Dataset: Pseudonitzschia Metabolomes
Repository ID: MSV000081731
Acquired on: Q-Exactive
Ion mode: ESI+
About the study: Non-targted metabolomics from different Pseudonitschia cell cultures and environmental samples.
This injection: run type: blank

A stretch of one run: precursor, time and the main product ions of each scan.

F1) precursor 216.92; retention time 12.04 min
MAIN PEAKS, over 20%	80.9481 / 90.9768
OTHER PEAKS, up to 20%	107.9669

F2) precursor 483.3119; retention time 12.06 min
MAIN PEAKS, over 20%	159.0089 / 397.2753 / 483.3118
OTHER PEAKS, up to 20%	109.0262 / 347.2927

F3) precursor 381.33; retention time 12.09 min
MAIN PEAKS, over 20%	381.3303
OTHER PEAKS, up to 20%	113.0168 / 129.0480 / 131.0272 / 145.0430 / 147.0225 / 335.7394 / 345.2743 / 347.2874 / 363.3194 / 365.2975

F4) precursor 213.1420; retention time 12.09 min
MAIN PEAKS, over 20%	145.0430 / 213.1421
OTHER PEAKS, up to 20%	88.0758 / 95.0158 / 113.0166 / 129.0480 / 131.0273 / 147.0228 / 179.1000 / 195.0947 / 195.1314 / 197.1108

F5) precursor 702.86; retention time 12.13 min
MAIN PEAKS, over 20%	90.9768 / 158.9643 / 226.9519
OTHER PEAKS, up to 20%	294.9376 / 362.9272 / 385.3291 / 430.9168

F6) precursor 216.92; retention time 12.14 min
MAIN PEAKS, over 20%	80.9481 / 90.9767
OTHER PEAKS, up to 20%	107.9670

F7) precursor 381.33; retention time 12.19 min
MAIN PEAKS, over 20%	381.3300
OTHER PEAKS, up to 20%	90.9769 / 95.0156 / 113.0164 / 129.0478 / 131.0272 / 145.0429 / 147.0222 / 279.7627 / 345.2696 / 347.2891 / 363.3193 / 365.2987

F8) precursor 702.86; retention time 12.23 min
MAIN PEAKS, over 20%	90.9767 / 158.9643 / 226.9519
OTHER PEAKS, up to 20%	294.9405 / 362.9270 / 430.9126

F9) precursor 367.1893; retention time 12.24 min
MAIN PEAKS, over 20%	142.9387 / 367.1895
OTHER PEAKS, up to 20%	117.9414 / 230.9841 / 299.1248

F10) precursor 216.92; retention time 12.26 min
MAIN PEAKS, over 20%	80.9481 / 90.9768
OTHER PEAKS, up to 20%	107.9668 / 148.9357

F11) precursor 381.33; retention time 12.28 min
MAIN PEAKS, over 20%	381.3299
OTHER PEAKS, up to 20%	95.0160 / 113.0163 / 129.0480 / 131.0274 / 145.0431 / 147.0221 / 347.2885 / 363.3197 / 365.2986

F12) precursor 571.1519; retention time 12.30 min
MAIN PEAKS, over 20%	367.1895 / 435.1769
OTHER PEAKS, up to 20%	90.9768 / 142.9387 / 158.9643 / 503.1638

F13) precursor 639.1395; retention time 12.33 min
MAIN PEAKS, over 20%	367.1896 / 435.1774
OTHER PEAKS, up to 20%	90.9768 / 142.9388 / 158.9642 / 226.9517 / 283.2635 / 503.1656

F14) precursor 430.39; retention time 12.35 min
MAIN PEAKS, over 20%	90.9768 / 158.9643 / 226.9518 / 311.2942 / 430.3893
OTHER PEAKS, up to 20%	81.0702

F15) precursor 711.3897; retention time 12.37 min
MAIN PEAKS, over 20%	142.9388 / 367.1896 / 711.3906
OTHER PEAKS, up to 20%	164.9204 / 487.1358

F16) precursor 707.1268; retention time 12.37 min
MAIN PEAKS, over 20%	367.1895 / 435.1771
OTHER PEAKS, up to 20%	90.9768 / 142.9388 / 158.9643 / 226.9519 / 368.1929 / 503.1644

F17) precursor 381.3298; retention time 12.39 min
MAIN PEAKS, over 20%	381.3301
OTHER PEAKS, up to 20%	95.0160 / 113.0168 / 129.0480 / 131.0272 / 145.0430 / 147.0216 / 347.2895 / 363.3198 / 365.2986

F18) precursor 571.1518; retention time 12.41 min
MAIN PEAKS, over 20%	142.9387 / 367.1895 / 435.1768
OTHER PEAKS, up to 20%	89.0597 / 90.9768 / 158.9645 / 408.2163 / 503.1646

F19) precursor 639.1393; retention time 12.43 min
MAIN PEAKS, over 20%	367.1895 / 435.1772
OTHER PEAKS, up to 20%	90.9767 / 142.9388 / 158.9642 / 226.9521 / 311.2948 / 408.2159 / 503.1651

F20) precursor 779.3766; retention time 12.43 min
MAIN PEAKS, over 20%	142.9388 / 367.1895 / 711.3904
OTHER PEAKS, up to 20%	164.9211 / 408.2181

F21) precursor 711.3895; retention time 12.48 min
MAIN PEAKS, over 20%	142.9387 / 367.1895 / 711.3898
OTHER PEAKS, up to 20%	164.9206 / 408.2168

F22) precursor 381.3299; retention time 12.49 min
MAIN PEAKS, over 20%	381.3301
OTHER PEAKS, up to 20%	95.0161 / 113.0166 / 129.0479 / 131.0273 / 145.0429 / 147.0229 / 347.2879 / 363.3198 / 365.2987

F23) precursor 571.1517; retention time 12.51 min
MAIN PEAKS, over 20%	367.1895 / 435.1768
OTHER PEAKS, up to 20%	90.9767 / 142.9387 / 158.9644 / 408.2156 / 503.1648

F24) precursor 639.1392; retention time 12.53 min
MAIN PEAKS, over 20%	367.1896 / 435.1769
OTHER PEAKS, up to 20%	90.9768 / 142.9388 / 158.9644 / 226.9519 / 503.1638

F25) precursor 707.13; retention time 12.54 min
MAIN PEAKS, over 20%	367.1895 / 435.1770 / 503.1649
OTHER PEAKS, up to 20%	90.9768 / 142.9386 / 158.9644 / 226.9520 / 368.1921

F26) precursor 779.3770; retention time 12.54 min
MAIN PEAKS, over 20%	142.9388 / 367.1895 / 711.3898

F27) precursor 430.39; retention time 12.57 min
MAIN PEAKS, over 20%	90.9768 / 158.9643 / 311.2941 / 430.3898
OTHER PEAKS, up to 20%	83.0855 / 85.1012 / 95.0856 / 226.9518

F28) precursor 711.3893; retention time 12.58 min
MAIN PEAKS, over 20%	142.9387 / 367.1897 / 711.3904
OTHER PEAKS, up to 20%	408.2190

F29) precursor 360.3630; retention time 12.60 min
MAIN PEAKS, over 20%	91.0544 / 268.2999 / 360.3636
OTHER PEAKS, up to 20%	82.9455 / 115.1416 / 119.0859 / 160.0153 / 175.8440 / 248.9790

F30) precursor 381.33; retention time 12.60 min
MAIN PEAKS, over 20%	381.3302
OTHER PEAKS, up to 20%	95.0156 / 113.0165 / 129.0480 / 131.0271 / 142.9383 / 145.0430 / 147.0222 / 347.2884 / 363.3197 / 365.2998

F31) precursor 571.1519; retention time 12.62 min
MAIN PEAKS, over 20%	367.1895 / 435.1768
OTHER PEAKS, up to 20%	90.9767 / 142.9387 / 158.9639 / 503.1639

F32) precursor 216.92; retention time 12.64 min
MAIN PEAKS, over 20%	80.9481 / 90.9768
OTHER PEAKS, up to 20%	107.9671

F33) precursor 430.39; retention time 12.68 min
MAIN PEAKS, over 20%	90.9768 / 158.9643 / 226.9519 / 311.2941 / 430.3898
OTHER PEAKS, up to 20%	81.0702 / 85.1013 / 95.0856

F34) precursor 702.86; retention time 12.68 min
MAIN PEAKS, over 20%	90.9767 / 158.9643 / 226.9518
OTHER PEAKS, up to 20%	294.9384 / 362.9265 / 430.9137

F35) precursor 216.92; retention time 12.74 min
MAIN PEAKS, over 20%	80.9481 / 90.9768
OTHER PEAKS, up to 20%	107.9670

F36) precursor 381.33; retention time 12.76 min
MAIN PEAKS, over 20%	381.3304
OTHER PEAKS, up to 20%	95.0163 / 107.9664 / 113.0168 / 129.0480 / 131.0276 / 142.9381 / 145.0430 / 347.2877 / 363.3195 / 365.2984

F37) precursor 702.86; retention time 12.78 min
MAIN PEAKS, over 20%	90.9768 / 158.9643 / 226.9519
OTHER PEAKS, up to 20%	294.9392 / 362.9273 / 430.9140

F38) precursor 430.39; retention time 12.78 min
MAIN PEAKS, over 20%	90.9768 / 158.9643 / 226.9519 / 311.2940
OTHER PEAKS, up to 20%	430.3898

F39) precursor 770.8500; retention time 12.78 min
MAIN PEAKS, over 20%	90.9768 / 158.9642 / 226.9519 / 362.9268
OTHER PEAKS, up to 20%	294.9378 / 430.9142 / 499.4994

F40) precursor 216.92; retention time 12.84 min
MAIN PEAKS, over 20%	80.9481 / 90.9768
OTHER PEAKS, up to 20%	107.9669

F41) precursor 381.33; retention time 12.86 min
MAIN PEAKS, over 20%	381.3303
OTHER PEAKS, up to 20%	113.0164 / 129.0480 / 131.0271 / 145.0429 / 147.0221 / 347.2881 / 363.3196 / 365.2991

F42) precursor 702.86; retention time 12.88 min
MAIN PEAKS, over 20%	90.9768 / 158.9643 / 226.9518 / 362.9269
OTHER PEAKS, up to 20%	294.9379 / 430.9148

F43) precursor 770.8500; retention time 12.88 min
MAIN PEAKS, over 20%	90.9767 / 158.9643 / 226.9519 / 362.9268
OTHER PEAKS, up to 20%	294.9386 / 430.9135

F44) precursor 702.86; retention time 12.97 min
MAIN PEAKS, over 20%	90.9768 / 158.9643 / 226.9519 / 362.9268
OTHER PEAKS, up to 20%	294.9388 / 430.9148 / 673.2941

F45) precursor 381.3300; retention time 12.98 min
MAIN PEAKS, over 20%	381.3304
OTHER PEAKS, up to 20%	95.0161 / 113.0169 / 129.0481 / 131.0274 / 145.0430 / 347.2884 / 363.3194 / 365.2998

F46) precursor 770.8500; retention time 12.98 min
MAIN PEAKS, over 20%	90.9767 / 158.9643 / 226.9518
OTHER PEAKS, up to 20%	294.9391 / 362.9268 / 430.9132

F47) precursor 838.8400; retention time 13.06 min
MAIN PEAKS, over 20%	90.9767 / 158.9643 / 226.9518
OTHER PEAKS, up to 20%	80.9481 / 216.9228 / 294.9379 / 362.9269 / 430.9140

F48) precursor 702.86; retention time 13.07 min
MAIN PEAKS, over 20%	90.9767 / 158.9642 / 226.9517 / 362.9267
OTHER PEAKS, up to 20%	294.9384 / 430.9138 / 673.2921

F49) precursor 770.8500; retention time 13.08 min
MAIN PEAKS, over 20%	90.9767 / 158.9643 / 226.9518 / 362.9268
OTHER PEAKS, up to 20%	216.9234 / 294.9387 / 430.9143 / 748.0848 / 748.4200

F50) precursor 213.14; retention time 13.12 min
MAIN PEAKS, over 20%	145.0429 / 213.1421
OTHER PEAKS, up to 20%	84.9599 / 88.0758 / 121.9571 / 125.0024 / 129.0479 / 130.9331 / 131.0274 / 148.9436 / 155.9746 / 179.0997 / 188.9734 / 189.9656 / 195.1313 / 197.1105 / 205.9493 / 206.9839

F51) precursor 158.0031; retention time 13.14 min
MAIN PEAKS, over 20%	97.0076 / 106.9919 / 125.0025
OTHER PEAKS, up to 20%	78.9972 / 120.0236 / 130.0078 / 148.0184 / 158.0029

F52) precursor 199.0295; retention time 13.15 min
MAIN PEAKS, over 20%	106.9920 / 125.0025 / 158.0030 / 176.0135
OTHER PEAKS, up to 20%	78.9972 / 97.0076 / 130.0079 / 148.0185 / 188.9731 / 196.9616

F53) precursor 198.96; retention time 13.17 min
MAIN PEAKS, over 20%	106.9920 / 125.0025 / 158.0030 / 176.0134
OTHER PEAKS, up to 20%	78.9972 / 97.0076 / 130.0078 / 148.0185 / 188.9731 / 196.9617

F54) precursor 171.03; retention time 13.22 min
MAIN PEAKS, over 20%	97.0077 / 120.0237 / 130.0081 / 148.0186
OTHER PEAKS, up to 20%	78.9973 / 88.9527 / 89.0711 / 102.0131 / 106.9632 / 124.9739 / 143.0397 / 147.9454

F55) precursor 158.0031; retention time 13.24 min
MAIN PEAKS, over 20%	97.0076 / 106.9919 / 125.0024
OTHER PEAKS, up to 20%	78.9972 / 120.0236 / 130.0078 / 148.0184 / 158.0028

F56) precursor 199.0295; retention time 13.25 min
MAIN PEAKS, over 20%	106.9920 / 125.0025 / 158.0030 / 176.0135
OTHER PEAKS, up to 20%	78.9972 / 97.0077 / 130.0079 / 148.0185 / 188.9731 / 196.9615

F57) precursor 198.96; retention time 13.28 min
MAIN PEAKS, over 20%	97.0077 / 106.9920 / 125.0026 / 158.0030 / 176.0135
OTHER PEAKS, up to 20%	78.9972 / 130.0079 / 148.0186 / 186.9775 / 188.9732 / 196.9617

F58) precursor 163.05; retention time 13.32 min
MAIN PEAKS, over 20%	140.0299 / 163.0460
OTHER PEAKS, up to 20%	80.9452 / 97.0078 / 116.9663 / 122.0193 / 138.0343 / 139.9823 / 150.0145

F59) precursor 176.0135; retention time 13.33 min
MAIN PEAKS, over 20%	97.0077 / 106.9920 / 125.0026 / 158.0031
OTHER PEAKS, up to 20%	78.9972 / 120.0237 / 130.0080 / 138.0341 / 148.0186 / 166.0292 / 176.0136

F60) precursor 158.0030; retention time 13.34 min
MAIN PEAKS, over 20%	97.0076 / 106.9919 / 125.0025
OTHER PEAKS, up to 20%	78.9972 / 120.0236 / 130.0078 / 148.0185 / 158.0029

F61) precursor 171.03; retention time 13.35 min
MAIN PEAKS, over 20%	97.0077 / 120.0237 / 130.0081 / 148.0186
OTHER PEAKS, up to 20%	78.9973 / 88.9527 / 89.0711 / 102.0131 / 106.9630 / 147.9453

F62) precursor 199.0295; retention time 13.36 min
MAIN PEAKS, over 20%	106.9920 / 125.0026 / 158.0030 / 176.0135
OTHER PEAKS, up to 20%	78.9972 / 97.0077 / 130.0079 / 148.0185 / 186.9776 / 188.9732 / 196.9617

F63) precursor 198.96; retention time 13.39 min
MAIN PEAKS, over 20%	106.9920 / 125.0026 / 158.0030 / 176.0135
OTHER PEAKS, up to 20%	78.9972 / 97.0077 / 130.0079 / 148.0185 / 186.9776 / 188.9731 / 196.9617

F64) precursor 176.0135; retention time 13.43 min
MAIN PEAKS, over 20%	97.0077 / 106.9920 / 125.0026 / 158.0031
OTHER PEAKS, up to 20%	78.9972 / 120.0236 / 130.0080 / 148.0186 / 166.0291 / 176.0136

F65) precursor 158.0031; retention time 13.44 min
MAIN PEAKS, over 20%	97.0076 / 106.9919 / 125.0025
OTHER PEAKS, up to 20%	78.9972 / 120.0236 / 130.0078 / 148.0184 / 158.0029

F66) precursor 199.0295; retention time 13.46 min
MAIN PEAKS, over 20%	106.9920 / 125.0026 / 158.0031 / 176.0135
OTHER PEAKS, up to 20%	78.9972 / 97.0077 / 130.0079 / 148.0186 / 186.9777 / 188.9732 / 196.9617

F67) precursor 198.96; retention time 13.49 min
MAIN PEAKS, over 20%	106.9920 / 125.0026 / 158.0031 / 176.0136
OTHER PEAKS, up to 20%	78.9972 / 97.0077 / 130.0080 / 148.0186 / 175.9846 / 186.9776 / 188.9732 / 196.9617

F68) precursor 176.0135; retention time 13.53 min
MAIN PEAKS, over 20%	97.0077 / 106.9920 / 125.0026 / 158.0031
OTHER PEAKS, up to 20%	78.9973 / 120.0238 / 130.0079 / 148.0186 / 166.0292 / 176.0136

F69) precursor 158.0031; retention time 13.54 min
MAIN PEAKS, over 20%	97.0076 / 106.9919 / 125.0025
OTHER PEAKS, up to 20%	78.9972 / 130.0078 / 148.0184 / 158.0029

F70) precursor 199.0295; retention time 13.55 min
MAIN PEAKS, over 20%	106.9920 / 125.0026 / 158.0031 / 176.0135
OTHER PEAKS, up to 20%	78.9972 / 97.0077 / 130.0080 / 148.0186 / 174.9853 / 175.9846 / 186.9774 / 188.9732 / 196.9618

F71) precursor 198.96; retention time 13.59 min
MAIN PEAKS, over 20%	97.0077 / 106.9920 / 125.0026 / 158.0031 / 176.0136
OTHER PEAKS, up to 20%	78.9972 / 130.0080 / 148.0185 / 174.9851 / 175.9872 / 186.9775 / 188.9732 / 196.9619

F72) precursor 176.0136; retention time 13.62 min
MAIN PEAKS, over 20%	97.0077 / 106.9920 / 125.0026 / 158.0031
OTHER PEAKS, up to 20%	78.9973 / 120.0236 / 130.0081 / 148.0186 / 166.0292 / 176.0136

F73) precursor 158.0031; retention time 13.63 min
MAIN PEAKS, over 20%	97.0076 / 106.9919 / 125.0025
OTHER PEAKS, up to 20%	78.9972 / 120.0236 / 130.0078 / 148.0184 / 158.0029

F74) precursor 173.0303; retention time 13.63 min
MAIN PEAKS, over 20%	122.0193 / 150.0143
OTHER PEAKS, up to 20%	90.9033 / 97.0077 / 99.0033 / 104.0086 / 131.9298 / 132.0037 / 149.9407 / 173.0302
